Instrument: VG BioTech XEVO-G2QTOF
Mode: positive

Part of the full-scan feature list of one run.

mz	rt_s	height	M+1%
606.279	290	1.0e3	-
592.294	292	1.3e3	32
459.223	293	3.9e3	31
211.169	293	2.4e3	-
193.158	293	1.4e3	11
810.348	299	2.9e3	47
606.275	299	9.4e2	-
441.299	299	1.1e3	-
624.282	299	4.2e3	28
438.195	299	1.7e3	21
169.086	299	1.1e3	-
811.360	299	1.0e3	24
327.232	299	9.5e2	-
535.236	300	1.4e3	-
535.230	301	8.6e2	44
753.331	302	8.6e2	51
533.220	305	1.3e3	-
158.002	309	8.5e2	-
590.269	311	8.2e2	-
592.285	314	2.0e3	-
611.299	314	1.1e3	-
125.096	314	1.0e3	-
283.172	314	1.0e3	-
122.027	315	2.4e3	-
301.180	315	2.3e3	-
608.290	315	3.7e4	37
422.199	315	2.4e4	27
590.279	315	1.9e4	35
169.085	315	5.2e3	-
608.792	315	1.8e3	29
283.169	315	1.1e3	30
1215.554	315	8.1e2	-
404.190	315	9.0e2	-
1215.578	315	9.7e2	64
509.179	316	1.2e3	-
796.372	317	9.3e2	-
370.664	317	1.3e3	-
795.357	317	5.7e3	-
509.183	317	9.4e2	-
794.354	317	1.3e4	-
796.357	318	2.2e3	-
776.346	318	9.5e2	70
111.020	318	1.2e3	-
567.226	320	1.7e3	31
170.089	322	8.3e2	-
583.222	322	4.5e3	36
123.080	322	8.2e2	-
169.085	322	6.5e3	-
125.096	322	1.2e3	-
551.241	322	1.1e3	21
737.333	322	1.2e4	40
739.333	323	1.7e3	29
558.288	325	1.7e3	29
423.290	325	1.2e3	27
707.364	325	1.1e3	38
767.385	326	1.6e3	40
441.299	326	3.1e3	-
784.412	326	9.4e2	38
442.302	326	8.8e2	-
406.207	329	8.1e2	-
592.294	329	2.6e3	33
574.286	329	1.0e3	-
453.267	329	8.4e2	-
409.168	330	9.2e2	-
406.202	330	8.5e2	25
407.258	330	2.9e3	32
365.142	330	8.0e2	-
533.221	330	1.8e3	34
143.070	330	1.0e3	12
551.231	330	1.1e3	40
547.203	330	1.1e3	-
560.307	330	1.0e3	31
435.253	331	1.0e3	31
584.235	333	1.6e3	-
527.192	334	1.3e3	-
1203.442	334	9.4e2	-
625.167	334	9.0e2	-
467.242	334	2.0e3	-
397.132	334	1.0e3	-
565.212	335	2.1e3	-
169.086	335	2.6e4	-
123.080	335	3.4e3	10
504.268	335	2.1e3	27
449.233	335	1.8e3	-
1204.464	335	9.9e2	39
1103.486	335	9.4e2	-
583.222	335	1.9e4	31
1201.457	335	9.7e3	62
1121.501	335	2.1e3	72
1085.478	335	9.7e2	-
503.265	335	6.4e3	-
485.254	335	5.8e3	-
125.096	335	4.6e3	-
467.244	335	2.2e3	-
1203.460	336	2.8e3	-
486.257	336	1.7e3	-
1122.498	336	1.3e3	-
170.089	336	2.7e3	-
1204.447	336	8.6e2	-
449.234	337	1.0e3	-
486.260	338	8.0e2	-
574.285	338	9.4e2	-
595.244	338	1.0e3	-
595.239	339	1.1e3	-
188.200	340	9.8e2	-
594.309	340	1.1e3	-
158.961	340	9.6e2	-
433.330	343	1.5e3	34
485.253	343	9.8e2	-
469.263	346	1.2e3	-
111.019	347	1.2e3	-
1071.487	349	1.1e3	-
1172.482	350	1.4e3	-
283.170	350	8.4e2	-
452.255	350	1.0e3	-
531.204	351	9.7e3	32
550.218	351	1.8e3	-
1017.470	351	1.2e3	-
415.227	351	1.7e3	-
487.269	351	3.4e3	-
452.251	351	1.1e3	-
433.237	351	2.5e3	-
1152.457	351	2.6e3	-
1091.514	351	2.6e3	-
1054.490	351	2.3e3	-
301.180	351	9.3e2	-
170.089	351	4.5e3	-
1172.493	351	1.6e3	41
488.272	351	1.1e3	24
549.215	351	5.6e3	-
569.228	351	5.5e3	-
1035.476	351	2.9e3	-
451.248	352	3.4e3	-
1134.446	352	1.9e3	49
1173.469	352	1.0e3	-
1053.486	352	4.0e3	-
1153.458	352	1.2e3	38
1169.465	352	2.9e4	65
1151.453	352	4.1e3	-
1133.443	352	2.8e3	-
415.225	352	1.3e3	39
123.080	352	6.0e3	-
381.136	352	3.3e3	-
470.261	352	2.1e3	-
1055.506	352	9.4e2	-
169.085	352	4.2e4	-
1089.508	352	1.0e4	-
283.168	352	1.4e3	-
568.229	352	1.6e4	-
1036.479	352	1.9e3	29
1017.455	352	1.0e3	-
533.206	352	8.2e2	-
1071.497	352	6.5e3	64
125.095	353	7.4e3	-
1090.511	353	6.0e3	-
550.219	353	1.5e3	30
567.226	353	5.0e4	-
469.258	353	7.7e3	-
570.230	353	1.3e3	-
1055.491	353	1.0e3	-
1152.441	353	1.4e3	-
735.306	353	1.2e3	-
452.249	353	8.6e2	-
1133.471	354	8.0e2	-
602.263	354	9.3e2	-
1054.497	354	1.1e3	-
531.214	357	9.7e2	-
567.237	360	1.1e3	-
485.253	362	1.6e3	-
158.002	365	8.1e2	-
158.961	368	8.4e2	-
112.017	370	8.0e2	-
171.101	371	3.4e3	13
226.180	371	8.0e2	-
569.241	372	9.9e2	-
535.233	373	1.1e3	36
535.238	373	1.1e3	-
169.085	376	7.6e3	11
551.230	376	2.7e3	30
471.272	376	1.5e3	33
552.231	376	8.1e2	-
123.080	376	1.2e3	-
125.095	376	1.3e3	12
435.255	376	9.6e2	-
515.210	386	2.1e3	41
516.208	386	8.2e2	-
435.252	392	1.2e3	-
171.101	392	1.9e3	-
112.017	393	8.2e2	-
533.221	400	8.1e2	-
551.228	400	9.5e2	-
749.377	403	9.5e2	-
423.289	403	2.5e3	-
689.359	403	1.2e3	51
689.351	403	1.1e3	60
424.294	404	9.2e2	11
112.018	411	9.5e2	-
265.157	412	8.1e2	-
125.095	412	1.7e3	-
284.109	413	8.9e2	-
976.530	413	8.3e2	-
976.560	413	9.5e2	-
415.229	413	1.1e3	-
304.118	413	8.6e2	-
434.241	414	1.3e3	-
283.607	414	2.3e3	-
1013.490	414	1.4e3	-
759.362	414	1.4e3	-
937.516	414	1.2e3	-
1001.994	414	1.2e3	-
515.232	414	1.1e3	53
525.227	414	3.2e3	-
758.364	414	1.6e3	-
533.337	414	8.6e2	14
301.181	414	7.6e3	24
451.250	414	3.4e3	36
1012.493	414	3.3e3	48
976.540	414	1.9e3	22
995.519	414	1.1e3	-
937.503	414	1.0e3	-
973.534	414	3.7e4	60
169.086	414	1.6e4	-
283.170	414	1.2e4	22
504.297	414	3.0e3	-
123.080	414	2.6e3	11
469.260	414	2.7e4	31
265.159	414	3.7e3	20
532.328	414	2.4e3	27
758.862	414	1.1e3	-
1002.497	414	8.6e2	66
1001.493	414	8.4e2	-
515.733	414	8.0e2	-
955.521	414	1.4e3	-
1011.490	414	5.5e3	-
433.239	414	4.1e3	-
125.096	414	3.3e3	-
170.089	415	2.0e3	-
284.605	415	9.7e2	-
533.332	415	8.4e2	-
758.869	415	1.2e3	49
505.301	415	9.4e2	21
304.121	415	1.1e3	-
1012.473	415	1.4e3	-
1013.486	416	8.1e2	-
434.244	416	8.0e2	-
451.249	433	1.1e3	-
514.325	433	8.4e2	-
434.242	433	8.8e2	-
486.285	434	9.2e2	-
433.238	434	3.2e3	-
514.319	435	1.2e3	-
507.216	435	9.9e2	-
415.232	435	8.2e2	-
451.247	435	1.4e3	-
451.252	435	1.4e3	-
435.255	443	1.8e3	-
311.201	444	8.3e2	25
149.023	447	1.1e3	-
177.055	447	1.3e3	-
453.264	478	1.3e3	-
285.184	478	1.2e3	-
516.333	478	8.9e2	-
169.086	478	1.7e3	12
183.080	487	1.1e3	-
213.148	512	8.9e2	-
478.293	545	8.9e2	26
520.341	548	2.0e3	-
520.339	560	1.2e3	34
112.017	568	1.9e3	-
184.985	589	9.5e2	-
496.340	590	8.9e2	-
184.985	602	8.4e2	-
224.164	606	8.8e2	20
149.023	606	9.9e2	-
184.985	609	1.1e3	8
224.167	611	8.3e2	-
224.165	614	9.2e2	-
224.164	616	8.2e2	-
224.164	623	8.5e2	-
184.985	625	9.1e2	-
283.263	632	8.2e2	-
112.018	643	2.6e3	-
111.521	644	9.8e2	-
139.988	644	8.7e2	-
111.020	644	5.3e3	-
184.985	644	8.9e2	-
90.506	644	8.2e2	-
280.263	651	1.4e3	16
598.629	653	2.2e3	39
267.268	656	5.8e3	21
626.661	656	2.1e3	36
599.409	656	1.7e3	-
633.418	657	1.0e3	-
616.412	657	1.2e3	-
317.210	657	8.4e2	-
617.416	657	1.6e3	-
600.416	657	8.6e2	24
615.407	658	9.4e2	-
283.263	658	4.9e3	22
181.122	658	1.4e3	-
377.326	658	1.0e3	30
149.023	659	1.1e3	-
777.250	660	1.5e3	-
794.242	661	1.5e3	-
226.182	661	8.8e2	-
693.181	661	1.2e3	39
793.245	661	3.7e3	-
226.179	662	8.4e2	-
85.076	662	2.0e3	-
338.341	663	5.4e3	26
281.248	663	1.8e3	-
793.253	664	9.9e2	-
256.263	664	5.0e3	17
149.930	664	3.4e3	-
240.157	664	8.2e2	-
270.279	665	2.3e3	-
338.342	666	1.0e3	-
621.270	666	4.8e3	41
620.263	666	1.8e3	-
267.267	667	8.9e2	-
282.279	667	1.4e4	22
265.252	667	8.6e2	-
226.181	667	1.1e3	-
226.179	668	1.1e3	-
283.266	668	9.6e2	-
147.931	668	3.8e3	-
101.071	668	3.0e3	-
226.180	669	1.4e3	-
146.980	669	1.2e3	-
144.982	669	1.8e3	-
240.159	669	8.2e2	-
283.262	670	8.4e2	-
224.164	670	1.2e4	-
188.958	671	3.9e3	-
190.957	671	3.9e3	5
593.276	671	4.3e3	41
271.275	672	4.2e3	21
592.266	672	8.1e2	-
240.158	673	9.9e2	-
599.410	674	8.9e2	-
225.168	674	1.9e3	-
226.180	675	1.3e3	-
146.980	676	8.9e2	-
226.183	677	8.2e2	-
339.345	677	9.3e2	-
338.342	678	3.9e3	-
384.348	678	1.0e3	-
599.412	679	1.2e3	-
422.303	679	1.1e3	-
104.107	679	1.3e3	-
128.107	679	2.2e3	-
599.417	680	8.2e2	-
240.159	681	1.1e3	-
226.180	681	1.2e3	-
158.117	681	1.5e3	-
645.250	684	1.0e3	-
607.293	684	8.0e3	-
608.296	685	3.1e3	22
606.283	685	9.4e2	-
310.310	689	1.3e3	-
281.295	689	1.4e3	-
391.284	690	5.5e3	28
897.580	690	9.4e2	-
429.240	690	4.2e3	27
149.023	690	2.2e3	12
941.615	691	2.0e3	-
985.651	691	8.9e2	-
942.611	691	8.0e2	-
941.620	692	2.0e3	-
721.478	692	1.3e3	-
490.291	692	8.6e2	-
766.510	692	9.6e2	-
942.612	693	8.6e2	48
897.593	693	2.6e3	50
809.540	693	2.5e3	44
722.490	693	9.1e2	-
766.523	693	9.1e2	34
633.448	693	8.4e2	-
245.115	693	1.0e3	-
721.488	694	2.9e3	-
656.528	694	8.4e2	-
853.565	694	2.4e3	59
429.234	694	8.2e2	-
700.559	694	8.3e2	-
722.493	694	1.2e3	-
765.514	694	2.5e3	-
677.462	695	2.9e3	38
633.436	695	2.8e3	-
766.518	695	9.5e2	-
634.440	695	1.1e3	39
786.464	695	1.4e3	-
612.514	695	8.9e2	-
785.462	696	3.1e3	-
656.535	696	9.3e2	-
457.328	696	8.3e2	-
854.569	696	1.0e3	30
612.504	696	8.7e2	-
545.383	696	1.6e3	-
809.551	696	1.5e3	-
225.171	696	9.5e2	-
